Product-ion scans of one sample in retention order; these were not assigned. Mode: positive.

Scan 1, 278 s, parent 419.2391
71.0860 / 0.124
265.1607 / 0.036
273.1835 / 0.189
317.2078 / 0.030
345.1149 / 0.033
356.1767 / 0.054
369.1671 / 0.234
383.1854 / 0.085
402.1761 / 0.040
403.7526 / 0.012
419.2379 / 1.000

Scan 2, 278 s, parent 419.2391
73.0267 / 0.187
207.0691 / 0.048
228.0432 / 0.247
303.1716 / 0.177
312.1698 / 0.256
313.1743 / 0.270
321.1750 / 0.060
325.1242 / 0.458
341.1238 / 0.213
373.1577 / 0.220
375.8477 / 0.102
402.1407 / 0.130
419.2383 / 1.000

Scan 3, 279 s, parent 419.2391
71.0842 / 0.531
211.1449 / 0.731
234.1194 / 1.000
287.1458 / 0.460
338.3375 / 0.266
358.4034 / 0.109

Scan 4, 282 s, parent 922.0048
65.0193 / 0.209
93.0136 / 0.151
95.0099 / 0.096
139.0864 / 0.051
228.9075 / 0.174
229.9187 / 0.126
247.0051 / 0.172
309.9681 / 0.125
322.1971 / 0.069
342.3528 / 0.125
451.9493 / 0.094
460.9811 / 0.214
545.9550 / 0.085
566.9543 / 0.035
642.0636 / 0.020
657.9677 / 0.079
672.6122 / 0.068
677.9729 / 0.470
720.1530 / 0.023
789.9861 / 0.799
821.8666 / 0.025
922.0060 / 1.000

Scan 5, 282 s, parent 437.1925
83.0859 / 0.164
90.9760 / 0.542
289.1224 / 0.149
397.2572 / 0.070
437.1971 / 1.000

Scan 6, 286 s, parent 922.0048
66.0226 / 0.152
184.0744 / 0.079
208.9210 / 0.265
216.9547 / 0.247
228.9102 / 0.032
236.9588 / 0.100
299.9283 / 0.054
320.9077 / 0.123
361.9383 / 0.106
409.1752 / 0.031
411.9290 / 0.166
439.9958 / 0.077
528.3000 / 0.054
545.9550 / 0.037
566.9971 / 0.087
627.9827 / 0.139
677.9727 / 0.096
678.9768 / 0.128
691.3515 / 0.095
790.0001 / 0.096
790.9911 / 0.086
922.0048 / 1.000

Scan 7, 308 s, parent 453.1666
84.9595 / 0.259
96.9207 / 0.101
105.0675 / 0.046
106.0278 / 0.106
119.0849 / 1.000
119.1450 / 0.090
133.0652 / 0.112
208.0828 / 0.184
214.0187 / 0.110

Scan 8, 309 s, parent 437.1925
83.0107 / 0.024
107.0139 / 0.009
113.0202 / 0.180
113.0587 / 0.019
119.0844 / 0.334
243.0956 / 0.033
243.1177 / 0.047
253.0665 / 0.040
260.0954 / 0.014
263.1216 / 0.019
293.0711 / 0.019
303.1190 / 0.243
334.1830 / 0.020
335.1313 / 0.050
437.1885 / 1.000

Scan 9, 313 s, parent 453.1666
59.0505 / 0.037
81.0299 / 0.015
100.1118 / 0.042
417.1284 / 0.015
419.2807 / 0.018
421.0135 / 0.026
438.3213 / 0.009
453.1671 / 1.000

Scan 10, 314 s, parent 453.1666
108.0094 / 0.670
119.0842 / 0.168
143.0844 / 1.000
169.1000 / 0.060
173.1324 / 0.653
205.0035 / 0.561
205.0343 / 0.030
240.1140 / 0.244

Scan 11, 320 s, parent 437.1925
86.0960 / 0.047
89.0600 / 0.030
91.0741 / 0.022
133.0864 / 0.020
337.1564 / 0.022
355.1213 / 0.027
396.2184 / 0.031
419.1994 / 0.058
437.1932 / 1.000

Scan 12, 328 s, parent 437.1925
89.0586 / 0.503
93.9385 / 0.343
125.0022 / 0.085
157.0625 / 0.343
157.0799 / 0.224
159.0766 / 0.315
183.1775 / 0.042
189.1673 / 0.490
276.8185 / 0.835
303.1175 / 1.000
304.1183 / 0.169
437.1879 / 0.510

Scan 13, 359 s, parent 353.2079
72.0823 / 0.583
81.0042 / 0.320
124.9897 / 0.931
125.9923 / 0.055
128.0620 / 0.539
154.0760 / 0.115
169.0981 / 1.000
196.0865 / 0.314
222.1417 / 0.578
241.0923 / 0.073
261.0942 / 0.332
263.0709 / 0.109
279.1014 / 0.062
291.1004 / 0.467
293.1187 / 0.106
295.1347 / 0.349
296.1488 / 0.210
308.1335 / 0.635

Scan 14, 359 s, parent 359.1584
71.0504 / 0.051
73.0293 / 0.062
106.0707 / 0.055
121.0834 / 0.024
231.0471 / 0.030
237.1619 / 0.054
239.1405 / 0.082
250.8337 / 0.016
257.1668 / 0.116
285.1065 / 0.044
297.1488 / 0.031
299.1588 / 0.025
313.2177 / 0.060
319.0341 / 0.006
331.0484 / 0.091
335.1681 / 0.050
343.1618 / 0.033
344.2956 / 0.053
359.1572 / 1.000

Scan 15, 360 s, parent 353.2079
56.9665 / 0.360
71.0127 / 0.580
80.9997 / 1.000
101.0359 / 0.628
124.9916 / 0.447
153.0689 / 0.866
154.0817 / 0.094
159.1157 / 0.270
185.0919 / 0.265
187.1119 / 0.965
187.1400 / 0.046
197.0944 / 0.308
235.1443 / 0.605
235.1749 / 0.057
270.0849 / 0.257
291.1058 / 0.170
293.1103 / 0.417
295.1749 / 0.178
309.1544 / 0.264
310.0958 / 0.109

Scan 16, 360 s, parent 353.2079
56.9652 / 0.949
73.0295 / 0.503
80.9994 / 0.864
81.0485 / 0.022
95.0849 / 0.681
127.0553 / 0.709
159.0464 / 0.329
165.0669 / 0.607
180.0861 / 0.504
181.1051 / 0.557
233.1277 / 0.174
235.0459 / 0.162
262.1024 / 0.121
274.0661 / 1.000
275.0707 / 0.345
277.0499 / 0.578

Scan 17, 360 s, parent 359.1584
111.0817 / 0.060
173.2211 / 0.006
188.1198 / 0.093
213.1298 / 0.073
227.1436 / 0.064
241.1204 / 0.045
241.1620 / 0.014
243.1227 / 0.052
251.1805 / 0.039
256.2253 / 0.019
290.1577 / 0.037
295.1987 / 0.044
298.2474 / 0.024
314.2195 / 0.053
318.8625 / 0.026
325.1797 / 0.056
341.1750 / 0.057
359.1570 / 1.000

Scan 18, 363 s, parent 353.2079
81.0027 / 0.181
84.9582 / 0.042
111.1155 / 0.304
124.9904 / 1.000
126.0921 / 0.536
185.1311 / 0.269
189.0602 / 0.062
204.8038 / 0.182
205.1026 / 0.290
205.1224 / 0.052
211.0474 / 0.114
237.0943 / 0.415
238.9523 / 0.171
245.0307 / 0.192
291.1072 / 0.252
291.3234 / 0.031

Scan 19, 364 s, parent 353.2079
107.0846 / 0.360
121.0996 / 0.269
133.0859 / 0.116
169.0631 / 0.286
170.1277 / 0.218
229.9470 / 0.486
256.1747 / 0.449
273.1162 / 0.081
281.1598 / 0.085
310.1575 / 0.634
310.1914 / 0.044
335.1992 / 1.000
335.8113 / 0.094
336.1335 / 0.048
336.1997 / 0.454
337.4116 / 0.069
353.2091 / 0.286

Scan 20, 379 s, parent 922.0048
438.1432 / 0.093
605.1861 / 0.039
862.6176 / 0.136
907.6178 / 0.122
922.0080 / 1.000

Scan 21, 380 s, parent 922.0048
77.0386 / 0.164
451.9527 / 0.074
481.2673 / 0.060
516.9264 / 0.070
667.0177 / 0.048
677.9671 / 0.051
789.9868 / 0.054
831.9096 / 0.023
922.0058 / 1.000

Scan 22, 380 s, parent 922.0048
95.0121 / 0.227
184.0699 / 0.212
341.9319 / 0.121
433.9405 / 0.228
453.9544 / 0.041
454.9426 / 0.075
543.9594 / 0.229
544.3080 / 0.054
657.9632 / 0.027
677.9771 / 0.841
678.9752 / 0.103
789.9899 / 0.584
790.2578 / 0.066
922.0052 / 1.000

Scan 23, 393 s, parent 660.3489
141.0490 / 0.079
173.0588 / 0.018
192.0846 / 0.011
220.1653 / 0.034
271.1142 / 0.058
272.1125 / 0.044
272.1605 / 0.008
339.1334 / 0.047
396.2050 / 0.036
448.0962 / 0.045
477.1285 / 0.008
485.2404 / 0.028
565.4509 / 0.010
603.3056 / 0.022
605.2887 / 0.040
625.3381 / 0.015
642.3333 / 0.140
643.3434 / 0.061
643.3776 / 0.009
660.3491 / 1.000

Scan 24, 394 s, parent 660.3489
133.0887 / 0.027
203.1061 / 0.014
265.1607 / 0.026
271.1167 / 0.009
660.3498 / 1.000

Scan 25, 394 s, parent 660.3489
73.0634 / 0.104
83.0854 / 0.226
85.0993 / 0.179
141.0498 / 0.420
164.9191 / 0.141
173.0565 / 1.000
204.0689 / 0.124
257.1156 / 0.107
271.1165 / 0.832
272.1218 / 0.389
309.1280 / 0.160
339.1436 / 0.090
389.2086 / 0.302
393.1820 / 0.086
482.1976 / 0.139
600.3178 / 0.473
612.2983 / 0.103
625.3235 / 0.114
631.3093 / 0.087
642.3257 / 0.139
643.3466 / 0.133
644.3597 / 0.133

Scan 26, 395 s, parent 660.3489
117.0904 / 0.014
133.0848 / 0.109
177.1141 / 0.037
355.1872 / 0.046
364.4219 / 0.101
538.1320 / 0.023
550.9705 / 0.033
583.2833 / 0.053
599.4131 / 0.034
617.8444 / 0.018
630.9450 / 0.028
660.3481 / 1.000

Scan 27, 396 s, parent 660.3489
94.0386 / 0.035
177.1133 / 0.016
271.1150 / 0.188
309.2035 / 0.099
361.1194 / 0.040
383.2150 / 0.053
400.2202 / 0.014
460.1982 / 0.134
471.2225 / 0.079
484.2399 / 0.022
507.1049 / 0.029
529.3087 / 0.021
543.2958 / 0.079
562.4229 / 0.015
616.4617 / 0.024
642.3342 / 0.105
643.3345 / 0.083
643.7906 / 0.019
645.3124 / 0.076
660.3511 / 1.000

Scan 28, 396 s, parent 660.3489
136.0744 / 0.273
164.9191 / 0.041
164.9324 / 0.037
177.0495 / 0.204
271.1136 / 1.000
303.2717 / 0.021
382.1534 / 0.172
485.2498 / 0.292
543.2383 / 0.089
543.3770 / 0.215
544.2359 / 0.145
624.3306 / 0.276
642.3366 / 0.079

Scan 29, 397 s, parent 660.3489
136.0775 / 0.179
271.1139 / 0.110
277.1073 / 0.136
337.1754 / 0.049
426.2052 / 0.163
616.4540 / 0.035
642.3480 / 0.183
660.3499 / 1.000

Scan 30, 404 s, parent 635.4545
337.2041 / 1.000
338.2068 / 0.148
339.2101 / 0.036
635.4539 / 0.736

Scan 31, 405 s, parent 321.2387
55.0560 / 0.033
133.0875 / 0.067
152.1429 / 0.059
195.1191 / 0.065
209.1004 / 0.128
209.7681 / 0.023
211.0014 / 0.049
215.1671 / 0.049
237.1225 / 0.100
266.1486 / 0.026
273.1709 / 0.039
300.1875 / 0.050
303.1877 / 0.161
303.2158 / 1.000
303.7257 / 0.034
304.2160 / 0.120
305.2123 / 0.212
306.2145 / 0.126
321.2368 / 0.591

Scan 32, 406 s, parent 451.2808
283.1687 / 0.007
353.1721 / 0.013
371.1597 / 0.009
371.2781 / 0.008
411.2865 / 0.010
433.2048 / 0.010
435.8217 / 0.006
437.3512 / 0.007
451.2817 / 1.000

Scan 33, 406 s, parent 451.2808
98.0410 / 1.000
105.0675 / 0.535
110.0421 / 0.450
125.0272 / 0.438
131.0064 / 0.296
142.9417 / 0.734
142.9657 / 0.047
235.0524 / 0.157
239.0114 / 0.148
253.1571 / 0.550
264.0301 / 0.209
288.0304 / 0.078
314.0514 / 0.156

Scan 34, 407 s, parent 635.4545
225.0796 / 0.043
319.1938 / 0.031
337.2033 / 1.000
338.2076 / 0.199
635.4535 / 0.676

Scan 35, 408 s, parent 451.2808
55.0563 / 0.159
71.0864 / 0.763
98.0408 / 1.000
126.0709 / 0.559
207.1140 / 0.185
266.0661 / 0.243
295.0737 / 0.033
327.1377 / 0.264
330.0794 / 0.332
331.1736 / 0.869
332.1757 / 0.650
371.1787 / 0.119
451.2781 / 0.801

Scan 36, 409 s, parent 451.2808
55.0556 / 0.755
73.0446 / 0.604
96.0648 / 0.662
98.0415 / 0.534
154.0762 / 0.344
156.0904 / 1.000
156.8896 / 0.700
172.0819 / 0.352
207.0163 / 0.090
247.0072 / 0.259
298.0125 / 0.042
397.8259 / 0.202

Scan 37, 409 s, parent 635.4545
225.0754 / 0.021
319.1923 / 0.079
337.2035 / 1.000
338.2049 / 0.116
339.1937 / 0.053
573.3116 / 0.031
575.3363 / 0.060
635.4540 / 0.784

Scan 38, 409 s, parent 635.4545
60.0795 / 0.030
99.0785 / 0.033
103.0375 / 0.034
225.0800 / 0.225
226.0833 / 0.086
319.1940 / 0.391
320.1970 / 0.068
337.2039 / 1.000
338.2070 / 0.175
339.2007 / 0.032

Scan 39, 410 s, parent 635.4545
99.0442 / 0.027
133.0860 / 0.060
217.1232 / 0.070
278.1502 / 0.026
315.1925 / 0.027
319.1889 / 0.126
321.2433 / 0.052
337.2041 / 1.000
338.1274 / 0.047
338.2070 / 0.227
339.1891 / 0.064
590.3615 / 0.048
618.4408 / 0.029
635.4559 / 0.836

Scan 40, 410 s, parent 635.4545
201.1144 / 0.028
225.0768 / 0.216
226.0860 / 0.056
235.0978 / 0.058
287.0996 / 0.026
305.2063 / 0.036
311.1601 / 0.023
319.1938 / 0.469
320.1994 / 0.103
321.2025 / 0.075
323.1855 / 0.037
337.2037 / 1.000
338.2073 / 0.357
339.2072 / 0.073
340.2040 / 0.063
343.2139 / 0.034

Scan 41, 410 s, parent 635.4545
69.0694 / 0.023
81.0013 / 0.067
95.0831 / 0.059
96.9663 / 0.060
133.0308 / 0.067
159.0459 / 0.036
163.0792 / 0.034
179.0717 / 0.076
195.0708 / 0.055
199.1473 / 0.028
208.0758 / 0.104
225.0804 / 0.248
226.0825 / 0.031
235.0958 / 0.035
236.1142 / 0.024
254.1047 / 0.032
317.1787 / 0.021
319.1926 / 1.000
320.1971 / 0.208
321.2013 / 0.027
338.2080 / 0.035
340.1942 / 0.032

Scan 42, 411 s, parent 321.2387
67.0543 / 0.087
139.0742 / 0.059
183.0973 / 0.047
183.1162 / 0.285
209.0982 / 0.046
234.0948 / 0.117
275.1998 / 0.127
301.1922 / 0.320
303.2167 / 1.000
304.2180 / 0.794
305.2124 / 0.578
306.2090 / 0.095

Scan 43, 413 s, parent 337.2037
56.0222 / 0.140
185.0941 / 0.104
185.1308 / 0.060
197.1342 / 0.071
207.1381 / 0.039
225.0781 / 0.685
237.1136 / 0.061
261.1274 / 0.033
275.1092 / 0.027
319.1955 / 1.000
320.1942 / 0.266
337.2047 / 0.646

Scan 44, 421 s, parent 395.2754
57.0338 / 0.090
58.0432 / 0.040
82.0723 / 0.130
133.0872 / 0.043
147.1194 / 0.044
175.1465 / 0.078
180.1003 / 0.042
202.0173 / 0.027
257.1532 / 0.060
264.2385 / 0.071
282.9106 / 0.011
308.1212 / 0.113
313.1119 / 0.050
333.1907 / 0.046
349.1615 / 0.035
362.2960 / 0.121
395.2755 / 1.000

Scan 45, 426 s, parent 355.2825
55.0555 / 0.257
57.0349 / 0.136
60.0806 / 0.299
73.0468 / 0.672
81.0328 / 0.456
95.0161 / 0.050
95.0836 / 1.000
134.9940 / 0.084
142.0717 / 0.356
199.1059 / 0.228
237.1279 / 0.301

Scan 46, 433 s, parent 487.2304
89.0607 / 0.076
90.0647 / 0.033
139.0337 / 0.040
177.1070 / 0.022
225.1795 / 0.007
422.2338 / 0.064
449.2372 / 0.037
473.1897 / 0.014
487.2299 / 1.000

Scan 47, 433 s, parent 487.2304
58.0670 / 0.067
69.0697 / 0.039
142.9375 / 1.000
143.9355 / 0.104
144.9313 / 0.157
151.0307 / 0.076
184.0722 / 0.076
230.0552 / 0.024
295.1149 / 0.037
350.9950 / 0.084
354.0867 / 0.057
364.2428 / 0.106
365.1466 / 0.027
367.2821 / 0.065
384.2745 / 0.038
399.1644 / 0.054
407.2736 / 0.270
407.7776 / 0.021
408.2829 / 0.037
408.9279 / 0.086
409.2877 / 0.028
487.2326 / 0.614

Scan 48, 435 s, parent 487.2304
89.0585 / 0.068
103.0745 / 0.011
133.0850 / 0.132
177.1102 / 0.062
347.0284 / 0.009
357.1456 / 0.022
367.2865 / 0.020
399.0323 / 0.014
407.2760 / 0.015
487.2289 / 1.000

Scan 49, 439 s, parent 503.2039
57.0713 / 0.060
73.0297 / 0.042
89.0595 / 0.205
90.0612 / 0.027
117.0909 / 0.087
131.0693 / 0.043
133.0851 / 0.314
177.1099 / 0.071
199.1279 / 0.062
239.1464 / 0.062
255.1589 / 0.026
257.2455 / 0.073
258.2516 / 0.033
309.1888 / 0.035
407.3350 / 0.414
408.3335 / 0.073
409.3439 / 0.024
424.3632 / 0.052
437.0268 / 0.020
462.2634 / 0.046
469.2594 / 0.020
503.2034 / 1.000

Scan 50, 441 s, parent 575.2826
85.0640 / 0.214
97.0292 / 0.089
108.0118 / 0.140
141.9298 / 0.069
142.0576 / 0.066
142.9382 / 1.000
151.0343 / 0.274
195.0567 / 0.130
196.0622 / 0.067
239.0906 / 0.204
242.1045 / 0.170
243.1225 / 0.301
275.0462 / 0.092
287.1473 / 0.108
309.1282 / 0.095
319.2226 / 0.278
320.2237 / 0.195
340.2455 / 0.083
357.1814 / 0.141
455.3331 / 0.141
471.3344 / 0.108
471.7484 / 0.103

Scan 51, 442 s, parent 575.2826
81.0705 / 0.016
113.0574 / 0.016
142.9370 / 0.054
187.1486 / 0.007
199.0909 / 0.022
295.2240 / 0.011
361.7400 / 0.007
383.1355 / 0.014
407.2704 / 0.009
455.3333 / 0.276
456.0227 / 0.006
456.3300 / 0.044
456.4382 / 0.011
487.2218 / 0.021
495.3218 / 0.077
496.3290 / 0.049
575.2817 / 1.000

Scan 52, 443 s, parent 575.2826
67.0151 / 0.021
71.0858 / 0.018
83.0856 / 0.021
117.0905 / 0.013
133.0869 / 0.017
177.1093 / 0.010
301.2717 / 0.006
531.1135 / 0.006
561.3141 / 0.006
573.5182 / 0.007
575.2820 / 1.000

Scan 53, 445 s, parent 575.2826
81.0680 / 0.286
104.1051 / 0.096
107.0070 / 0.103
107.0878 / 0.058
130.9469 / 0.057
142.9373 / 1.000
143.1028 / 0.055
151.0332 / 0.180
170.9628 / 0.044
173.0742 / 0.065
195.0589 / 0.249
208.1088 / 0.093
239.0847 / 0.206
240.0871 / 0.136
296.2206 / 0.116
319.2217 / 0.234
365.2449 / 0.066
455.3311 / 0.197
458.3333 / 0.079
471.3349 / 0.138
471.8196 / 0.047
575.2818 / 0.264

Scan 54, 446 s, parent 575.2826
103.0366 / 0.140
107.0069 / 0.326
107.0858 / 0.215
111.0413 / 0.168
131.0045 / 0.502
141.9292 / 0.205
142.9379 / 1.000
151.0296 / 0.196
155.0651 / 0.175
164.9196 / 0.451
196.0622 / 0.209
239.0869 / 0.240
265.0982 / 0.152
283.1088 / 0.203
304.0461 / 0.249
310.1322 / 0.100
383.2733 / 0.133
407.2695 / 0.116
408.2759 / 0.109
456.3342 / 0.115
495.3187 / 0.092
575.2769 / 0.113

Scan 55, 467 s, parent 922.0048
99.0435 / 0.069
206.1939 / 0.023
467.2044 / 0.053
858.9880 / 0.045
860.7195 / 0.071
884.8760 / 0.099
897.1184 / 0.181
922.0045 / 1.000

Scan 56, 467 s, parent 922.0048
86.0959 / 0.109
95.0085 / 0.027
270.2769 / 0.099
402.2736 / 0.043
411.9424 / 0.025
475.1878 / 0.035
506.2602 / 0.033
710.9254 / 0.245
738.6242 / 0.061
739.5803 / 0.052
740.6450 / 0.007
775.4982 / 0.031
785.5464 / 0.039
812.5886 / 0.055
907.2831 / 0.091
922.0109 / 1.000

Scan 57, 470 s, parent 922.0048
133.0844 / 0.181
793.8973 / 0.061
873.8054 / 0.066
922.0070 / 1.000

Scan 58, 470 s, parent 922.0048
71.0855 / 0.236
71.0973 / 0.035
131.0691 / 0.146
133.0838 / 0.394
184.0677 / 0.134
267.1732 / 0.103
467.2065 / 0.143
708.5262 / 0.239
881.3279 / 0.054
922.0115 / 1.000

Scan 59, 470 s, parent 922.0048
85.0637 / 0.162
117.9579 / 0.111
120.0830 / 0.318
137.0969 / 0.162
186.0766 / 0.041
203.0485 / 0.027
287.9891 / 0.065
321.9291 / 0.077
339.9315 / 0.171
357.0626 / 0.043
565.9616 / 0.123
657.9665 / 0.039
677.9935 / 0.086
738.6404 / 0.087
789.9912 / 0.375
790.9899 / 0.112
848.4250 / 0.149
906.4245 / 0.074
922.0084 / 1.000

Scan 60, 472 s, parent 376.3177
71.0868 / 0.025
100.1104 / 0.037
232.0784 / 0.063
257.1501 / 0.089
299.1588 / 0.030
307.1997 / 0.013
361.0550 / 0.043
371.3066 / 0.020
376.3182 / 1.000

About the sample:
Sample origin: Tolypocladium inflatum
Mass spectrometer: 6545 Q-TOF LC/MS
Preparation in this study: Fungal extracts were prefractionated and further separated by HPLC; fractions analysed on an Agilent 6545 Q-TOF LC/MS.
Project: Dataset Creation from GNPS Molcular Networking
